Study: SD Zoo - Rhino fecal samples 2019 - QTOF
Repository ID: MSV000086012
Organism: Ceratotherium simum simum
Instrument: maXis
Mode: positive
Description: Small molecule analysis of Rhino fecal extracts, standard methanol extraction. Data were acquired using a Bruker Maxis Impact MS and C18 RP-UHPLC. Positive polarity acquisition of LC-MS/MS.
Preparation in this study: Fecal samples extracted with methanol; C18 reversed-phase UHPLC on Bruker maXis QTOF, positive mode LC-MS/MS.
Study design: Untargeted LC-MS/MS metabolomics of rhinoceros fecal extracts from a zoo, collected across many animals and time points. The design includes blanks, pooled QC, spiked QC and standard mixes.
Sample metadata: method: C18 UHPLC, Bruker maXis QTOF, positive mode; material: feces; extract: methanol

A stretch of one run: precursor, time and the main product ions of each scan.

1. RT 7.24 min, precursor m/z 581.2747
strong (>30%): 286.0474 287.0553 563.2633 564.2645 581.2761
medium (5-30%): 123.0406 223.0950 288.0596 307.1483 565.2822

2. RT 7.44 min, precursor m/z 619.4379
strong (>30%): 540.0069 619.4374
medium (5-30%): 331.9558 393.9723 413.9762 415.9749 455.9902 475.9948 477.9883 558.0142

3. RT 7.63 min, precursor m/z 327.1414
strong (>30%): 121.0610 123.0426 123.0761 183.0637 186.2218 187.2250 193.0793 255.1217 308.3005 325.1602

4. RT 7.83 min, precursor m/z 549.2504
strong (>30%): 549.2495
medium (5-30%): 123.0407 137.0577 521.2515 523.2621 546.4065 547.4066
weak (<5%): 181.0826 211.0949 522.2541

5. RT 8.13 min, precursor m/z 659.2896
strong (>30%): 659.2885
medium (5-30%): 123.0412 137.0563 197.0793 209.0793 255.1207 313.1595 329.0769 341.1584 385.1856

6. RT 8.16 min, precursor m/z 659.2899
strong (>30%): 659.2875
medium (5-30%): 123.0424 137.0570 181.0813 197.0797 209.0750 223.0944 237.1097 267.1204 329.1546

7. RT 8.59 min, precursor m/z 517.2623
strong (>30%): 123.0422 181.0838 515.3724
medium (5-30%): 137.0565 183.0637 195.0966 197.0812 237.1082 251.1245 255.1197

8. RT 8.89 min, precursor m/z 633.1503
strong (>30%): 329.1566 633.1497
medium (5-30%): 123.0410 137.0576 181.0841 197.0771 211.0952 237.1104 295.1524 631.4458

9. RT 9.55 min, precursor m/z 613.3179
strong (>30%): 123.0423 137.0590 181.0837 197.0780 209.0773 237.1070 255.1191 311.1454 313.1636 329.1588

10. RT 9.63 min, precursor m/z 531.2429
strong (>30%): 123.0413 137.0578 181.0828 197.0788 255.1198
medium (5-30%): 179.0682 183.0632 209.0792 237.1127 529.4222

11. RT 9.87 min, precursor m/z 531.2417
strong (>30%): 123.0409 137.0571 529.4572
medium (5-30%): 181.0838 193.0830 197.0787 209.0769 211.0918 237.1124 255.1198

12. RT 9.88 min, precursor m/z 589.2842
strong (>30%): 123.0410 137.0567 181.0840 195.0986 197.0792 255.1200 329.1588 587.5001 587.5485
medium (5-30%): 211.0952

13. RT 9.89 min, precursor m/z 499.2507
strong (>30%): 123.0412 137.0565 179.1036 181.0842 193.0822 195.0993 197.0787 237.1104 255.1216 295.1509

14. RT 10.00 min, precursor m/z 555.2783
strong (>30%): 123.0412 181.0829 195.1005 197.0776 223.0935 237.1094 255.1183 295.1506 309.1680 311.1458

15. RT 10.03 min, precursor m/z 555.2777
strong (>30%): 123.0415 137.0565 181.0844 195.0982 209.0790 223.0938 235.1295 237.1086 311.1473
medium (5-30%): 253.1443

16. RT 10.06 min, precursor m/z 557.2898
strong (>30%): 123.0414 137.0561 181.0829 195.0990 197.0791 209.0770 237.1084 239.1279 253.1388 295.1487

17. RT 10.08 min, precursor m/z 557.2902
strong (>30%): 123.0418 181.0845 193.0844 195.0967 197.0790 237.1104 255.1203 295.1512
medium (5-30%): 183.0638 223.0939

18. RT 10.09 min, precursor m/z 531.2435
strong (>30%): 123.0422 137.0571 179.0666 181.0847 183.0639 195.1010 197.0766 211.0926 255.1202 529.4274

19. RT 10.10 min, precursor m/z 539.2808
strong (>30%): 123.0408 181.0838 193.0830 223.0936 237.1095 295.1531 539.2764
medium (5-30%): 163.0724 209.0771 537.2630

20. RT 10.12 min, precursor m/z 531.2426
strong (>30%): 123.0417 137.0577 179.0677 181.0830 195.1001 197.0784 255.1206 267.1210 529.2607 529.4210

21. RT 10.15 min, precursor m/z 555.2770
strong (>30%): 123.0417 137.0569 181.0831 197.0789 209.0792 223.0926 237.1103 251.1268 295.1518 311.1465

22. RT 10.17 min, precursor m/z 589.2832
strong (>30%): 123.0411 137.0576 181.0833 197.0793 237.1102 255.1220 329.1571
medium (5-30%): 138.0633 311.1462 587.3007

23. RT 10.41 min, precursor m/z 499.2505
strong (>30%): 123.0411 137.0573 181.0820 195.1001 197.0776 209.0791 223.0926 237.1095 251.1251 497.2699

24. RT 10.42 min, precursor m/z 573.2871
strong (>30%): 123.0410 137.0574 181.0827 197.0777 237.1099 255.1207 329.1571 571.5045
medium (5-30%): 195.0974 573.2849

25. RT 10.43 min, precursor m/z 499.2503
strong (>30%): 123.0410 137.0570 181.0831 195.0985 197.0783 237.1091 255.1202 295.1519
medium (5-30%): 209.0776 235.1293

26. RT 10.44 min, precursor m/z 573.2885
strong (>30%): 123.0414 137.0568 181.0834 195.0999 197.0788 211.0927 237.1111 255.1210 329.1574 571.5048

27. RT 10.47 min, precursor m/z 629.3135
strong (>30%): 123.0413 137.0569 181.0822 193.0822 195.0999 197.0776 237.1109 255.1201 311.1452 329.1577

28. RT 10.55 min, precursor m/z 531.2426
strong (>30%): 123.0405 137.0578 181.0825 195.0988 197.0794 209.0795 237.1090 255.1212
medium (5-30%): 193.0841 529.4221

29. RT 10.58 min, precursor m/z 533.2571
strong (>30%): 123.0419 137.0565 181.0832 193.0840 197.0784 255.1194
medium (5-30%): 183.0624 195.0985 531.3698 531.3929

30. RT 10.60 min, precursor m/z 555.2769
strong (>30%): 123.0412 137.0574 181.0831 193.0830 195.1000 197.0793 209.0760 223.0930 237.1093 255.1211

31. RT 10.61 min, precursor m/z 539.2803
strong (>30%): 123.0411 181.0826 209.0792 223.0912 237.1104 293.1384 295.1508 537.2628 537.2988
medium (5-30%): 193.0844

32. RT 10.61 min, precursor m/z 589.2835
strong (>30%): 123.0412 137.0571 181.0825 197.0768 255.1199 329.1561
medium (5-30%): 179.0677 193.0841 237.1089 311.1469

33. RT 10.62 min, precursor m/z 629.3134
strong (>30%): 123.0412 137.0572 181.0836 183.0612 195.1010 197.0788 237.1110 255.1199 311.1465 329.1573

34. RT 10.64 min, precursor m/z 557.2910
strong (>30%): 123.0415 137.0576 181.0852 195.1001 197.0781 237.1082 251.1268 255.1205 295.1526 557.2925

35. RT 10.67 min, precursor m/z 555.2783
strong (>30%): 123.0414 137.0576 181.0836 193.0824 195.0992 197.0775 235.1312 237.1088 251.1242 295.1517

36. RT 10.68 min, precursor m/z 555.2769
strong (>30%): 123.0411 137.0569 179.0688 181.0826 195.0998 197.0766 209.0789 237.1093 555.2780
medium (5-30%): 251.1198

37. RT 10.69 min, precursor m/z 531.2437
strong (>30%): 123.0414 137.0571 181.0839 193.0831 197.0774 209.0789 211.0936 237.1122 255.1211
medium (5-30%): 179.1048

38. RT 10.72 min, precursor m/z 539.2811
strong (>30%): 123.0402 181.0830 195.0986 209.0776 223.0953 235.1290 237.1102 251.1263 295.1500 539.2879

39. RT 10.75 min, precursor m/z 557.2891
strong (>30%): 123.0409 137.0586 181.0834 195.0990 197.0776 209.0785 223.0928 237.1107 267.1210 295.1514

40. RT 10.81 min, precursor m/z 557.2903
strong (>30%): 123.0412 137.0562 179.0663 181.0836 195.0983 197.0788 223.0934 237.1094 255.1197 295.1478

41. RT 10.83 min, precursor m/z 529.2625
strong (>30%): 123.0409 137.0569 181.0827 195.0990 197.0776 209.0783 255.1180 267.1195
medium (5-30%): 121.0625 237.1078

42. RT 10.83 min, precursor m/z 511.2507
strong (>30%): 123.0417 137.0576 181.0837 193.0834 197.0791 209.0784 223.0936 237.1091 267.1200 509.2673

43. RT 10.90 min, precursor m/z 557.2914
strong (>30%): 123.0410 137.0566 181.0842 197.0779 209.0781 237.1107 255.1196 295.1534 311.1468 557.2918

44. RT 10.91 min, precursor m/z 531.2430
strong (>30%): 123.0411 137.0567 179.0674 181.0836 193.0848 195.0996 197.0786 209.0777 255.1208 529.4163

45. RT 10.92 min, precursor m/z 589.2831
strong (>30%): 123.0420 137.0581 181.0840 195.0992 197.0773 209.0791 237.1082 255.1204 295.1511 329.1563

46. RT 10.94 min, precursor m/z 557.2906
strong (>30%): 123.0415 137.0580 181.0828 195.0983 197.0786 209.0773 223.0933 237.1101 239.1252 295.1519

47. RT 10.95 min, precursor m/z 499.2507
strong (>30%): 123.0409 137.0570 179.0694 181.0833 195.0996 197.0778 235.1291 237.1100 255.1196 295.1505

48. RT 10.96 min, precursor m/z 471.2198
strong (>30%): 123.0417 137.0562 181.0826 193.0822 209.0778 223.0932 237.1101
medium (5-30%): 121.0619 197.0788 281.1368

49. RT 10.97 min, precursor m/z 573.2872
strong (>30%): 123.0412 137.0580 181.0828 195.0993 197.0796 237.1091 253.1411 255.1201 295.1509 329.1575

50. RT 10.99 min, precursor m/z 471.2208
strong (>30%): 123.0415 137.0573 181.0842 193.0844 197.0782 209.0773 223.0930 237.1087 267.1193 469.2459

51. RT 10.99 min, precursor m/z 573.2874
strong (>30%): 123.0410 137.0569 181.0832 195.0988 197.0783 209.0789 237.1094 255.1200 295.1495 329.1571

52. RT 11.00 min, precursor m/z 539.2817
strong (>30%): 123.0415 137.0569 181.0830 193.0849 195.0995 209.0784 223.0943 237.1087 295.1514 537.2653

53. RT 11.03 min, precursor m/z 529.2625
strong (>30%): 123.0418 137.0579 181.0840 197.0775 209.0778 255.1194
medium (5-30%): 195.0976 211.0935 237.1088 267.1214

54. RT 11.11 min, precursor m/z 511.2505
strong (>30%): 123.0410 137.0567 179.0679 181.0839 193.0822 195.0998 209.0787 237.1095 267.1187 325.1643

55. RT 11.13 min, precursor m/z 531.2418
strong (>30%): 123.0411 137.0568 181.0841 197.0781 209.0791 255.1198
medium (5-30%): 179.0673 183.0622 195.0991 211.0938

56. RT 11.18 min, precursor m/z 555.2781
strong (>30%): 123.0416 137.0565 177.0883 181.0830 193.0830 195.0996 209.0793 223.0970 237.1086 295.1515

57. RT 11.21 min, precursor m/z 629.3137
strong (>30%): 123.0411 137.0565 181.0836 195.0988 197.0783 209.0781 237.1102 255.1194 295.1501 329.1555

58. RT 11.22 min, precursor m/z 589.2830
strong (>30%): 123.0413 137.0574 181.0836 195.0996 197.0794 209.0798 211.0930 237.1105 255.1185 329.1566

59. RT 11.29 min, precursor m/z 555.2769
strong (>30%): 123.0408 181.0838 193.0835 195.0990 197.0793 209.0768 237.1093 295.1540
medium (5-30%): 255.1186 555.2741

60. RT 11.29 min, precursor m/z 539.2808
strong (>30%): 282.2796
medium (5-30%): 123.0420 177.0885 181.0835 193.0836 237.1103 281.2943 283.2820 295.1513 299.3054

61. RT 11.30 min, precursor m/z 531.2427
strong (>30%): 123.0416 137.0572 179.0666 181.0826 195.0991 197.0788 237.1092 255.1196 267.1212 271.1150

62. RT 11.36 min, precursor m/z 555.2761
strong (>30%): 123.0415 137.0564 181.0831 193.0834 195.0992 197.0776 209.0780 237.1102 255.1203 295.1530

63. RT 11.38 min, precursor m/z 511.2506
strong (>30%): 123.0416 137.0569 181.0831 193.0833 195.0990 209.0780 223.0941 237.1100 251.1271 509.2671

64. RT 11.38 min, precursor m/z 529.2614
strong (>30%): 123.0414 137.0581 181.0836 193.0818 195.0985 197.0774 209.0786 223.0964 255.1195 267.1190

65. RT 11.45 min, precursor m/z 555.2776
strong (>30%): 123.0421 137.0580 181.0830 193.0849 197.0775 209.0776 237.1104 251.1243 295.1510 311.1466

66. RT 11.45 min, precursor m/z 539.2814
strong (>30%): 123.0410 137.0558 195.0989 209.0780 223.0950 235.1314 237.1099 282.2789 295.1495 537.2628

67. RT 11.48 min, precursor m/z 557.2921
strong (>30%): 123.0421 137.0561 181.0844 195.0993 197.0775 209.0791 237.1102 251.1256 255.1194 557.2884

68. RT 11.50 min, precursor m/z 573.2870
strong (>30%): 123.0410 137.0577 181.0836 195.1001 197.0800 255.1201 329.1583 573.2914
medium (5-30%): 311.1468 313.1624

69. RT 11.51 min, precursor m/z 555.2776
strong (>30%): 123.0413 137.0563 181.0847 193.0843 223.0940 237.1089 295.1493
medium (5-30%): 179.0680 195.1008 553.2740

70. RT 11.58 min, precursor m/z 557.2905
strong (>30%): 123.0413 137.0572 181.0836 193.0824 195.0991 197.0785 223.0951 237.1095 255.1215 295.1513

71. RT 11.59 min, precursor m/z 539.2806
strong (>30%): 123.0414 177.0880 181.0849 195.0999 197.0767 237.1109 282.2784 293.1366 295.1505 539.2783

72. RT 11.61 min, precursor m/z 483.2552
strong (>30%): 123.0416 179.0683 181.0842 195.0990 209.0785 223.0957 237.1099 295.1516 353.1961 483.2531

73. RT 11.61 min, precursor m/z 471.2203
strong (>30%): 123.0406 181.0835 195.0988 207.0998 209.0783 223.0922 237.1109 255.1209 267.1217 469.2408

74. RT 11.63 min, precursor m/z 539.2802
strong (>30%): 123.0417 137.0575 181.0838 193.0844 195.0994 223.0959 237.1099 282.2802 295.1510 537.2595

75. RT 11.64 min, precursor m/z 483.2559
strong (>30%): 123.0413 179.0670 181.0835 209.0790 223.0939 235.1296 237.1089 295.1512 481.2373 483.2560

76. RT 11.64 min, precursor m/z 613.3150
strong (>30%): 123.0410 137.0569 181.0826 195.0998 197.0795 209.0798 237.1114 295.1516 311.1453 329.1586

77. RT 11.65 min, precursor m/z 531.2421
strong (>30%): 123.0420 137.0564 181.0849 183.0622 197.0790 209.0788 211.0924 255.1213
medium (5-30%): 193.0859 195.1019

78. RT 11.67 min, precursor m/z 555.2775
strong (>30%): 123.0419 181.0833 193.0836 195.0990 197.0784 209.0799 223.0948 237.1095 255.1225 553.2960

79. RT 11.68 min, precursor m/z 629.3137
strong (>30%): 123.0416 137.0593 181.0828 193.0830 195.1000 197.0790 209.0785 237.1107 255.1227 329.1593

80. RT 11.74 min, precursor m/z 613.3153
strong (>30%): 123.0416 137.0564 181.0827 193.0836 209.0777 237.1096 255.1214 295.1504 313.1635
medium (5-30%): 197.0783

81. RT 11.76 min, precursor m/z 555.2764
strong (>30%): 123.0419 137.0562 181.0838 195.0993 209.0789 235.1318 237.1100 553.2961
medium (5-30%): 183.0643 295.1520

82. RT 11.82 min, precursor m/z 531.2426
strong (>30%): 123.0417 137.0579 181.0833 183.0623 195.1003 197.0797 211.0935 255.1196 267.1190
medium (5-30%): 209.0780

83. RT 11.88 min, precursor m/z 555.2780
strong (>30%): 123.0414 137.0567 179.0659 181.0846 195.0985 209.0784 237.1091 251.1245 267.1193 295.1512

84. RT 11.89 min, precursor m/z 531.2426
strong (>30%): 123.0415 137.0579 181.0828 197.0783 209.0778 211.0920 255.1199
medium (5-30%): 195.0981 237.1091 529.4225

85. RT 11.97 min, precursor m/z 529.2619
strong (>30%): 123.0413 137.0577 181.0832 195.0986 197.0783 209.0777 211.0920 223.0960 255.1196 267.1217

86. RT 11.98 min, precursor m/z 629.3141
strong (>30%): 123.0418 181.0843 193.0831 195.0997 197.0787 209.0802 237.1105 255.1207 311.1490 329.1566

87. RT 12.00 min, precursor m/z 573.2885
strong (>30%): 123.0410 137.0579 181.0843 183.0623 195.0996 197.0786 211.0925 237.1096 255.1216 329.1582

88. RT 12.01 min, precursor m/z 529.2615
strong (>30%): 123.0405 137.0565 181.0837 193.0835 197.0787 209.0775 237.1098 251.1273 255.1191
medium (5-30%): 179.0690

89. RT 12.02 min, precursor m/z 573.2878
strong (>30%): 123.0415 181.0829 195.0994 197.0791 209.0779 237.1101 255.1214 295.1525 313.1625 329.1589

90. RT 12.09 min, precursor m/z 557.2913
strong (>30%): 123.0414 137.0576 181.0840 195.1009 197.0789 209.0789 237.1093 253.1051 295.1530 555.2800
